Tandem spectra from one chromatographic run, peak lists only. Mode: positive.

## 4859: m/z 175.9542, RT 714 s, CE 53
50.342 73
54.421 86
56.909 69
61.450 79
73.372 86
120.336 84
147.135 100
153.938 87

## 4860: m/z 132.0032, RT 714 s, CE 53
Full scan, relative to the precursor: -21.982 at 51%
58.065 53
72.081 74
92.002 100
111.937 65

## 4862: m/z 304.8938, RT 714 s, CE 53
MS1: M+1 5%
88.879 31
92.001 100
92.006 38
194.193 34

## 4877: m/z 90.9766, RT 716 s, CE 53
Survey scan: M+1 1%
52.193 85
52.284 91
53.079 87
53.420 90
62.523 90
62.750 100
64.077 93
64.326 95
70.432 90
70.534 94

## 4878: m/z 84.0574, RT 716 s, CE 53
84.045 32
84.056 41
84.064 25
84.081 100

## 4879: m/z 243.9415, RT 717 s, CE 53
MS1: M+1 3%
51.502 38
54.327 38
62.222 42
91.409 50
107.967 100
136.259 47
177.048 49
218.346 46

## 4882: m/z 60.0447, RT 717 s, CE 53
60.045 6
60.056 3
60.081 100

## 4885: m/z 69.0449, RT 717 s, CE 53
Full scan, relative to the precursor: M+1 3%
50.728 2
69.045 100

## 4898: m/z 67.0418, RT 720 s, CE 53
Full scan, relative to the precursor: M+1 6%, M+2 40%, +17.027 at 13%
61.862 100

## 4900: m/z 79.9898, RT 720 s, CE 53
57.113 81
61.278 93
66.714 90
67.744 100
75.800 86

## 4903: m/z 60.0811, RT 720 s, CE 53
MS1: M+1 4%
60.045 7
60.056 3
60.081 100

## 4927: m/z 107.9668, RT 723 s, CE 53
53.682 73
63.280 73
81.045 89
93.600 100
101.269 80

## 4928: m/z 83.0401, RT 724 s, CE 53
52.616 78
53.410 79
64.977 100

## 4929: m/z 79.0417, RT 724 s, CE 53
50.911 4
52.019 100
55.187 4
60.203 5
60.458 5
63.998 12
65.519 4
66.160 4
79.042 11

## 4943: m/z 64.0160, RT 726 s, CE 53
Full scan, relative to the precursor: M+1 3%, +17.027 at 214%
64.019 100

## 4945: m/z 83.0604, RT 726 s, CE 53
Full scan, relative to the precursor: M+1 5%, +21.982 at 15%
56.050 100

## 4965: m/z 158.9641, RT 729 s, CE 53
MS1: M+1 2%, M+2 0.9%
66.665 42
72.044 52
72.469 46
86.023 48
90.977 100

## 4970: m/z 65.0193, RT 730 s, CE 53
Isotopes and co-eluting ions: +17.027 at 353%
54.631 100

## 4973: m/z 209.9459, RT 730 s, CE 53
56.636 94
92.006 100
135.914 90
148.324 94
191.147 97
202.359 100

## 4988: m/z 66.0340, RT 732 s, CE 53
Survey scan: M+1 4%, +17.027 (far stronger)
53.551 2
66.034 100

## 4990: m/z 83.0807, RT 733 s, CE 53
51.529 95
56.126 83
63.969 94
69.981 100

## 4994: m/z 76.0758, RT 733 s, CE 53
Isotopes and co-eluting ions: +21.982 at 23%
51.356 25
55.479 23
57.351 23
58.065 100
58.652 24
76.076 32

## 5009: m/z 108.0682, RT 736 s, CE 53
64.889 72
85.927 89
92.002 100

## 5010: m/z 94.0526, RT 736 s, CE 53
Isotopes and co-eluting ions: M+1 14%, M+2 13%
52.019 100
67.042 60
94.053 57

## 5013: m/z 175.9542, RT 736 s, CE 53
59.878 54
81.605 50
92.002 100
93.410 54
117.903 52
137.189 48

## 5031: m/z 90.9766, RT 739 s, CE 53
50.016 100
61.918 69
87.067 91

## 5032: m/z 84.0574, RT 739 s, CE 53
59.085 30
59.946 34
67.055 37
84.056 100

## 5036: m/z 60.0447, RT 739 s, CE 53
60.045 7
60.056 2
60.081 100

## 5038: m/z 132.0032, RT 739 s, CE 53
65.768 55
70.465 68
92.004 100
99.929 60
128.168 82

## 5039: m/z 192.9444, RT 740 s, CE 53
85.287 68
92.001 88
121.765 71
149.502 76
166.202 100
175.062 84

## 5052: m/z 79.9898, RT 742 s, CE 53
52.003 88
52.405 98
66.661 100

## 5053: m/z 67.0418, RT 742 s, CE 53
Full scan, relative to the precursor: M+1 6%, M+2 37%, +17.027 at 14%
50.014 100
53.961 98

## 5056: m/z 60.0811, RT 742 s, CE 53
60.045 7
60.056 2
60.081 100

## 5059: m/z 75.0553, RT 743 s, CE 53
54.917 13
58.029 38
65.775 15
75.055 100

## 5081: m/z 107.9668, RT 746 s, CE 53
50.402 93
50.825 73
51.365 82
53.319 95
65.865 86
101.647 100

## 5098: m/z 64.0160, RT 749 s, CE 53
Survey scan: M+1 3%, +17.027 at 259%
50.307 27
59.292 27
64.018 100

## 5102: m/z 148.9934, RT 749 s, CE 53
66.110 99
83.509 94
84.838 94
94.500 95
102.634 92
102.942 85
109.271 100

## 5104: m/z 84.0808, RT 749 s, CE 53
84.044 34
84.056 46
84.064 27
84.081 100

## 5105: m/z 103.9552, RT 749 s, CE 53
54.032 31
58.066 100
60.081 99
62.060 59
79.920 31

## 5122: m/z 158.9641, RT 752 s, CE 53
60.751 77
72.748 91
77.718 97
79.389 100
82.955 87
96.333 93

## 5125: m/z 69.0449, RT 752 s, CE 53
69.045 100

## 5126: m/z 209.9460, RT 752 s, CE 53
58.109 83
60.932 92
64.604 94
69.461 95
99.094 95
100.819 100
115.062 99

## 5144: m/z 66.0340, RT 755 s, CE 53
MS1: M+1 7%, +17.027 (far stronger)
55.035 4
63.220 3
66.034 100

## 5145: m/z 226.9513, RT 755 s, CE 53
62.079 40
90.977 100
92.003 54
116.972 42
155.154 37

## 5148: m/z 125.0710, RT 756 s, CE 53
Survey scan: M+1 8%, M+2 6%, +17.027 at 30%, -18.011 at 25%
58.020 23
83.060 47
91.999 32
92.004 59
107.061 33
125.071 100

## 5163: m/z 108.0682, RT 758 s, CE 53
55.181 100
95.166 98

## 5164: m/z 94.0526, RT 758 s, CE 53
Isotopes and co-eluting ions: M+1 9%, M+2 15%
52.019 100
63.247 51
71.916 49

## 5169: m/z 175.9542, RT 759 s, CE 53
51.160 76
52.743 84
54.421 72
54.628 80
55.752 77
63.850 98
80.646 85
88.664 96
92.022 95
102.969 100
120.237 94
143.733 91
146.462 95

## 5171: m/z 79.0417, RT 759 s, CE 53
52.019 100
52.778 5
63.998 13
75.119 6
79.042 9

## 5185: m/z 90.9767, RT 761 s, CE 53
50.016 72
50.133 66
52.699 76
59.223 70
60.387 76
73.084 100
74.966 74
77.722 73

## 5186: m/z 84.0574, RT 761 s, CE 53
56.050 24
59.957 23
84.056 100

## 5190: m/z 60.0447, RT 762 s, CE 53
60.045 6
60.056 2
60.081 100

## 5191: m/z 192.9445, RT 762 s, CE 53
54.256 74
54.892 80
56.546 79
61.235 84
69.672 86
92.988 100
100.280 97
105.365 79
107.760 80
169.822 87

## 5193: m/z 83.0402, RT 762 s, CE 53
55.857 79
79.292 100

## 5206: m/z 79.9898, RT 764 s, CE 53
53.022 100

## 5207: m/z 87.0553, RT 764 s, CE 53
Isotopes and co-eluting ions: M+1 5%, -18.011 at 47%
62.987 3
64.081 4
75.100 3
87.055 100

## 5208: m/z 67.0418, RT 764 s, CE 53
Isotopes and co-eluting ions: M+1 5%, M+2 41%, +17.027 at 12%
50.282 91
52.868 100
56.303 90

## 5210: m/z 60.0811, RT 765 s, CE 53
60.045 8
60.056 2
60.081 100

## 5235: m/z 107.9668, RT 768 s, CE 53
63.000 95
92.005 100
93.112 100

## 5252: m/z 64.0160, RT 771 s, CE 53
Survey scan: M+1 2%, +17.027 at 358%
53.019 37
53.508 32
55.106 32
64.018 100

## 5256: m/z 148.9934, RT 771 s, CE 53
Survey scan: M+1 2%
57.741 93
59.372 99
59.900 100
60.983 93
83.193 81
115.691 94

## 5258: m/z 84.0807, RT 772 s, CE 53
56.050 25
84.081 100

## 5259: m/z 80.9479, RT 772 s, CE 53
53.998 32
54.034 100

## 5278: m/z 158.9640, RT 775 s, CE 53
55.929 85
57.495 59
61.851 70
66.556 72
81.530 81
85.597 66
101.065 95
114.066 100

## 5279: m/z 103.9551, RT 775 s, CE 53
58.065 62
60.081 100
62.060 48
86.060 58
86.096 34

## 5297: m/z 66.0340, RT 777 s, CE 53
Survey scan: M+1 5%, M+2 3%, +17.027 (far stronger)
66.034 100
66.397 3

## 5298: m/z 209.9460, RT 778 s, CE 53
61.093 79
84.094 81
92.003 90
115.859 92
193.087 100

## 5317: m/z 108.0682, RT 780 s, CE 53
61.254 80
71.288 73
76.696 100
104.973 77

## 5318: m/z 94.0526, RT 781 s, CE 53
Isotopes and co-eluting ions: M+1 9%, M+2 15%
52.018 100
67.974 50
82.103 60
92.002 96

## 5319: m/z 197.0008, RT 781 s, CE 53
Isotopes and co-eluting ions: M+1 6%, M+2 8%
53.804 63
59.548 57
72.937 100
102.621 64
132.959 65
155.431 71
175.454 60

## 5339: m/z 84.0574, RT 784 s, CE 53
56.050 36
84.056 100

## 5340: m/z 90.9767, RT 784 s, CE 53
50.062 78
53.490 72
67.629 82
73.512 84
75.084 100
83.547 89

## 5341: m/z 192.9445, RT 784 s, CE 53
60.293 83
71.840 86
72.243 84
77.025 97
84.335 92
100.270 83
147.372 90
150.327 99
153.821 100
171.910 99

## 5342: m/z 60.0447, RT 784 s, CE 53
60.045 8
60.056 2
60.081 100

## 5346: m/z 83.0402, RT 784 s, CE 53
52.485 100
53.667 97
61.909 97
71.753 98

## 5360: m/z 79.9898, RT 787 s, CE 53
53.022 95
54.283 80
54.821 83
61.916 98
67.478 99
70.693 100

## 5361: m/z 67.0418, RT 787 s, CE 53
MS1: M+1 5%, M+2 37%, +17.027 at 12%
53.003 100
60.152 93
60.157 94

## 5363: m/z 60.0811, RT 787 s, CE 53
60.045 9
60.056 2
60.081 100

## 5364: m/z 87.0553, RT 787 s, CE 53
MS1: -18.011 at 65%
50.285 4
52.438 4
57.051 4
58.034 3
60.305 4
73.862 4
75.114 4
87.055 100

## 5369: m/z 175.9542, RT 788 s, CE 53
109.833 99
143.560 100
149.903 93
153.947 100

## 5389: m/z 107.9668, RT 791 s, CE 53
78.399 79
101.920 100

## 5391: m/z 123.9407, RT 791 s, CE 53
60.055 43
82.945 67
83.061 100
85.965 52
92.000 46

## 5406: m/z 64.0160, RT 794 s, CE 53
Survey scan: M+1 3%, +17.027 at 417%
64.018 100

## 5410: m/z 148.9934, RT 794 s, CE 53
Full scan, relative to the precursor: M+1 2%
50.032 65
51.931 68
86.209 74
86.716 100
111.650 84
118.912 82
122.176 87
122.776 79

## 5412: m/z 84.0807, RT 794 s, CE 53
56.050 29
84.081 100

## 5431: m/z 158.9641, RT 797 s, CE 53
51.377 78
51.554 76
53.221 82
54.802 89
55.832 80
56.022 78
59.219 77
72.044 80
73.593 85
76.190 83
79.850 100
85.380 94
91.643 85
106.405 89

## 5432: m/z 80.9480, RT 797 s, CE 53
53.998 36
54.034 100

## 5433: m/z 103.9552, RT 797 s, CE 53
58.065 70
60.081 100
62.060 69
86.060 53

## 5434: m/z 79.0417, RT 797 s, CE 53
50.656 5
52.019 100
55.271 5
62.986 4
63.998 21
67.979 4
68.477 6
79.042 6

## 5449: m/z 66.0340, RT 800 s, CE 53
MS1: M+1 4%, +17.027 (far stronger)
50.007 2
50.136 3
52.065 2
63.596 2
66.034 100

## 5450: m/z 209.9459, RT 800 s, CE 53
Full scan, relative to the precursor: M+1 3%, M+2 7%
63.047 47
65.724 50
78.740 56
90.129 51
92.002 100
114.466 52

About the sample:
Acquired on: Thermo Q Exactive Orbitrap
Study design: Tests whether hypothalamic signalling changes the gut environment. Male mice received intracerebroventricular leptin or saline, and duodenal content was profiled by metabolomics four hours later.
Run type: blank
Project: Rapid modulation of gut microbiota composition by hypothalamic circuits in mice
